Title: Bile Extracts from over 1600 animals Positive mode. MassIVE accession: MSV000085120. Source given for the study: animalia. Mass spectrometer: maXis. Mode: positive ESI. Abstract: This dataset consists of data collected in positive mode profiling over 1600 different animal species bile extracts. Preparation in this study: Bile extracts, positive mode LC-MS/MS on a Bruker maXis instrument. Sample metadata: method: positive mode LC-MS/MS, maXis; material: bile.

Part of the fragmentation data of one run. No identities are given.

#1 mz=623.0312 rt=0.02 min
289.945 76
331.954 135
351.959 99
393.971 236
413.979 154
415.971 156
455.987 199
457.986 63
475.992 282
477.990 387
540.006 999
541.010 134
558.017 329
623.031 877

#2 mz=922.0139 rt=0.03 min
162.056 55
301.123 85
301.158 78
303.112 49
381.160 57
621.991 48
677.950 48
789.964 84
922.018 999

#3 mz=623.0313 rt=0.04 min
289.944 68
331.952 128
351.960 88
393.968 260
413.978 139
415.971 147
455.985 209
457.982 76
475.993 254
477.989 404
540.006 999
541.006 134
558.016 349
623.031 982

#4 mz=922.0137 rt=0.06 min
301.144 57
469.820 54
644.039 66
922.022 999

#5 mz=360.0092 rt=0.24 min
158.936 115
158.967 156
194.952 194
214.919 188
220.937 206
221.942 140
222.945 253
224.930 117
232.934 182
240.909 82
250.940 999
251.949 81
268.952 73
288.920 57

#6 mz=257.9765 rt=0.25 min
140.919 100
158.929 410
176.942 365
194.950 999
198.942 109
199.956 95
206.956 98
212.954 163
214.918 100
217.953 85
220.109 70
222.948 261
234.964 84
250.942 290

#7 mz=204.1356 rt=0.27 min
101.954 47
117.060 53
130.892 90
134.085 91
135.104 44
148.903 56
158.131 999
159.135 78
174.000 28
176.934 48
184.872 31
184.920 154
186.122 60
204.137 767

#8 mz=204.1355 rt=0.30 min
99.048 53
101.954 108
130.889 62
148.899 53
158.130 999
159.135 82
178.994 57
179.026 48
180.999 80
183.011 60
184.916 61
186.918 57
190.952 53
204.131 602

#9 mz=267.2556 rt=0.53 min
102.133 285
127.074 95
130.162 999
131.147 57
131.166 133
158.975 41
173.061 44
181.036 65
194.936 54
212.907 43
257.121 45
265.169 46

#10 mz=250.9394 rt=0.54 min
102.115 61
102.134 199
116.137 102
156.076 97
163.066 55
179.074 55
180.025 57
181.042 75
181.076 204
205.118 53
206.103 999
207.110 78
232.132 73
234.104 57

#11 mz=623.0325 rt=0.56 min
289.941 80
331.955 138
351.963 85
393.972 256
413.976 159
415.971 170
455.986 201
457.986 92
475.990 276
477.989 401
540.005 999
541.011 157
558.019 376
623.032 982

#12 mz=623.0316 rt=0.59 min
289.945 88
331.955 148
353.953 68
393.969 240
395.968 66
413.977 179
415.973 144
455.985 218
475.992 255
477.988 385
540.004 999
541.010 140
558.015 330
623.031 930

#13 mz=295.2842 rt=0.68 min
130.163 999
130.985 53
131.167 155
137.094 153
166.076 50
180.993 57
189.015 50
189.085 54
214.116 49
239.861 52
245.039 60
250.946 54

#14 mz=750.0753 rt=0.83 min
127.049 111
127.075 999
129.054 708
177.164 41
494.480 41
579.418 42
602.017 48
622.014 106
622.077 41
623.056 60
643.950 58
705.998 43
706.988 54

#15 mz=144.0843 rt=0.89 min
102.137 41
118.996 32
127.063 31
128.054 111
129.054 50
144.083 999

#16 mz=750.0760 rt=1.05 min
127.078 244
128.078 63
129.005 54
129.055 999
231.053 58
252.041 53
500.983 52
602.033 56
622.019 184
644.014 79
688.252 53
705.987 94

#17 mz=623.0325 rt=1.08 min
289.945 84
331.952 130
351.959 91
393.969 235
413.975 129
415.971 130
455.987 246
457.982 70
475.993 249
477.987 406
540.005 999
541.009 138
558.018 361
623.032 963

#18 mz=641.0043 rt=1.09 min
354.028 63
410.035 55
455.996 53
540.003 111
542.015 57
582.015 58
601.910 73
602.020 999
602.992 62
603.037 119
631.008 65
637.998 61
641.006 155

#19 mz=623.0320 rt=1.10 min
289.943 85
331.952 122
351.958 106
393.971 238
413.976 161
415.973 139
455.985 215
457.983 70
475.993 252
477.989 409
540.006 999
541.012 105
558.015 355
623.032 873

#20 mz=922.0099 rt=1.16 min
259.987 52
262.958 50
301.141 61
302.142 70
331.973 50
372.966 48
435.865 48
448.744 51
464.955 57
513.392 67
600.458 65
617.096 55
622.029 60
922.002 999

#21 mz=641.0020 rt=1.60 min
167.978 71
334.016 55
455.999 61
539.969 106
540.017 98
582.034 130
602.027 999
603.035 62
605.005 59
622.049 59

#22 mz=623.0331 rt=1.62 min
289.941 76
331.951 132
351.956 86
393.970 231
413.975 154
415.971 149
455.986 196
457.984 81
475.994 215
477.989 357
540.007 999
541.003 104
558.016 346
623.032 810

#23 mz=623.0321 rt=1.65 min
289.947 71
331.953 122
351.960 83
393.969 189
413.975 146
415.974 144
455.984 220
457.985 70
475.993 232
477.988 353
540.005 999
541.006 107
558.018 320
623.032 892

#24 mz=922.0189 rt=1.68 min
301.135 94
622.040 111
677.992 58
728.674 55
792.023 53
922.023 999

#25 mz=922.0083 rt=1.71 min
301.135 143
302.145 48
309.182 63
479.520 50
669.887 49
678.011 83
769.152 49
922.019 999

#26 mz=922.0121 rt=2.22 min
259.923 47
301.134 85
565.941 48
643.998 55
790.004 48
922.018 999

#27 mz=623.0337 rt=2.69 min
289.944 73
331.950 111
351.959 95
393.973 268
413.978 132
415.973 155
455.985 176
457.983 77
475.995 242
477.989 372
540.007 999
541.005 136
558.015 324
623.033 921

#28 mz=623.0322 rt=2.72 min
289.943 76
331.954 113
351.957 98
393.968 232
413.975 144
415.973 173
455.988 189
457.981 66
475.993 244
477.989 423
540.005 999
541.009 128
558.017 332
623.031 968

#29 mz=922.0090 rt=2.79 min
104.110 53
301.080 170
301.127 85
302.134 55
331.963 61
341.181 52
477.142 54
565.964 52
790.009 51
922.016 999

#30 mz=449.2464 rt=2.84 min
105.087 53
145.101 66
155.088 78
188.022 64
233.060 64
449.251 999

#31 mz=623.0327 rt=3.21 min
289.947 77
331.952 137
351.959 108
393.970 252
413.975 174
415.973 148
455.985 181
457.984 76
475.991 214
477.990 390
540.006 999
541.007 119
558.018 305
623.033 824

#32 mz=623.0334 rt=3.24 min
289.941 59
331.956 129
351.957 84
393.969 233
413.974 156
415.972 140
455.987 186
457.980 69
475.993 201
477.989 424
540.006 999
541.010 103
558.018 318
623.031 926

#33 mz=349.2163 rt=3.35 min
155.089 999
167.089 114
179.088 90
181.104 312
183.119 93
184.127 94
192.096 110
193.102 480
195.119 279
206.111 93
207.118 433
209.129 120
221.128 157
263.081 74

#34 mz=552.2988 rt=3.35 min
98.102 900
99.094 61
358.114 53
376.158 78
405.150 62
454.330 999
455.258 58
455.334 348
456.352 77
459.203 74
463.220 65
477.221 69
495.222 131
530.190 55

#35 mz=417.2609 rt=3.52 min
143.087 79
157.104 86
159.088 73
175.116 94
180.087 123
202.138 68
209.129 86
221.132 142
225.128 72
251.158 77
323.103 71
415.212 92
415.241 88
417.263 999

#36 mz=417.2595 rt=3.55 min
133.101 504
145.102 999
147.087 742
157.101 495
161.100 646
189.094 683
199.144 550
213.134 609
220.091 513
221.125 600
261.169 513
339.226 655
399.201 701
400.226 733

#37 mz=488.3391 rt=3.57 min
98.100 999
99.108 87
114.094 61
184.171 44
195.066 54
209.130 44
209.151 47
251.180 51
286.133 46
351.147 42
385.151 47
386.199 45
429.154 50
441.182 45

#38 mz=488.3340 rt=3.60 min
98.079 222
98.100 999
99.107 57
100.096 63
114.079 54
133.092 53
147.118 64
173.127 51
175.151 52
208.114 61
287.148 59
316.188 59
410.107 51
488.336 719

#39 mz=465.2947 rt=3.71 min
157.104 79
163.113 50
185.134 82
199.145 51
209.129 78
243.131 70
249.167 63
250.174 53
251.177 115
351.230 999
352.233 309
369.185 67
369.239 458
370.243 87

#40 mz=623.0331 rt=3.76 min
289.944 79
331.953 123
333.950 58
351.957 76
393.970 220
413.976 154
415.971 136
455.986 197
475.996 237
477.989 406
540.006 999
541.005 122
558.017 318
623.033 934

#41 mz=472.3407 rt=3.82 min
98.080 125
98.100 970
99.102 111
121.106 30
145.110 37
157.109 28
159.085 29
185.104 27
195.110 26
209.111 36
251.176 36
270.076 27
379.211 27
472.335 999

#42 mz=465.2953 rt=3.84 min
157.104 102
169.106 77
183.117 72
185.137 72
197.131 73
243.138 143
333.224 85
351.229 999
352.230 212
369.240 488
370.246 105
412.252 73
462.254 116
463.249 80

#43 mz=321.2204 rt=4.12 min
131.089 178
155.086 735
156.096 109
157.106 159
181.098 144
183.114 125
193.104 202
195.109 108
205.096 106
207.119 256
208.123 125
249.163 999
250.174 228
251.171 134

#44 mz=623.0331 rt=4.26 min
289.944 65
331.954 117
351.961 79
393.971 236
413.977 161
415.973 149
455.986 208
457.984 77
475.993 213
477.988 364
540.006 985
541.009 123
558.017 328
623.031 999

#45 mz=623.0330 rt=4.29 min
289.943 76
331.953 121
351.959 82
393.969 218
413.978 149
415.971 124
455.987 196
457.982 65
475.994 204
477.989 369
540.005 999
541.011 131
558.016 313
623.031 950

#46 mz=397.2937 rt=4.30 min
143.088 220
147.118 170
157.105 317
159.120 218
171.118 228
211.149 166
213.165 167
251.179 999
252.184 282
253.194 315
269.190 533
281.227 284
323.234 322
325.248 192

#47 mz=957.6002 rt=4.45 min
353.245 537
354.250 149
371.255 785
372.259 186
381.315 148
389.267 285
399.323 398
417.335 393
461.272 406
462.279 151
479.280 764
480.287 232
497.292 999
498.293 291

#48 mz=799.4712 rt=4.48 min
381.315 104
382.316 33
399.324 281
400.327 76
417.334 326
418.340 90
461.270 280
462.271 87
479.280 578
480.286 193
481.282 49
497.292 999
498.295 296
499.289 95

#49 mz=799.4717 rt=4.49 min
381.313 111
399.324 282
400.326 82
417.334 326
418.337 82
461.270 290
462.274 80
479.281 608
480.286 211
481.285 57
495.275 50
497.291 999
498.294 309
499.295 84

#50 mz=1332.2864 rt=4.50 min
399.323 86
417.337 206
418.340 76
461.266 73
479.279 195
495.281 115
497.293 999
498.298 328
499.292 125
515.303 84
533.318 104
985.668 107
1065.623 195
1066.629 122

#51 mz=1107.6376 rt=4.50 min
399.324 321
417.335 363
443.350 189
461.271 178
461.361 366
479.281 515
480.283 139
495.277 199
497.292 881
498.295 220
505.298 202
523.309 321
541.318 999
542.321 310

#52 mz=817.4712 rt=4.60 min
123.120 306
269.191 110
271.207 153
287.199 157
289.215 282
393.312 110
411.325 247
429.336 379
473.270 162
491.281 427
492.284 129
509.291 999
510.294 322
511.298 112

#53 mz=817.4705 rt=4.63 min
123.120 301
269.190 115
271.204 163
287.203 141
289.215 280
411.325 234
429.334 339
430.340 124
473.270 148
491.282 385
493.296 124
509.292 999
510.295 303
511.304 233

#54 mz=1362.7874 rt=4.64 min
411.326 112
429.335 308
431.350 135
497.292 207
509.293 999
510.295 308
511.304 756
512.306 354
522.321 254
523.322 122
540.336 420
558.343 268
1091.640 221
1093.653 116

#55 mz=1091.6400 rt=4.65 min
395.329 154
411.324 79
413.339 216
429.335 89
431.350 451
432.353 127
475.287 152
491.281 83
493.296 368
494.300 106
509.292 181
511.306 999
512.310 285
513.309 73

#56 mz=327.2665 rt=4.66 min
105.072 79
107.089 128
145.103 137
147.121 295
159.119 200
161.134 434
173.131 127
175.149 70
185.133 86
187.148 78
227.182 75
253.197 77
255.210 999
256.216 210

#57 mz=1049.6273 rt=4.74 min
351.303 462
369.313 728
370.316 209
387.323 352
395.330 333
413.339 577
431.350 357
449.270 510
467.281 681
468.283 187
475.286 203
493.298 576
511.306 999
512.310 307

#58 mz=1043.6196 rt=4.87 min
109.105 104
253.195 176
255.210 147
271.205 121
273.221 116
381.313 138
399.323 340
452.374 112
457.327 133
461.270 999
462.275 294
463.275 93
479.281 940
480.285 260

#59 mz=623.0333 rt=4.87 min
289.938 56
331.954 111
351.961 74
393.970 239
413.978 125
415.970 130
455.988 191
457.985 55
475.993 228
477.988 361
540.006 970
541.007 123
558.016 333
623.032 999

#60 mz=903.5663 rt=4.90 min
109.105 138
253.195 218
255.210 168
271.205 113
273.221 71
353.246 360
354.249 91
381.311 83
399.324 170
461.270 999
462.275 312
463.272 74
479.281 548
480.283 158
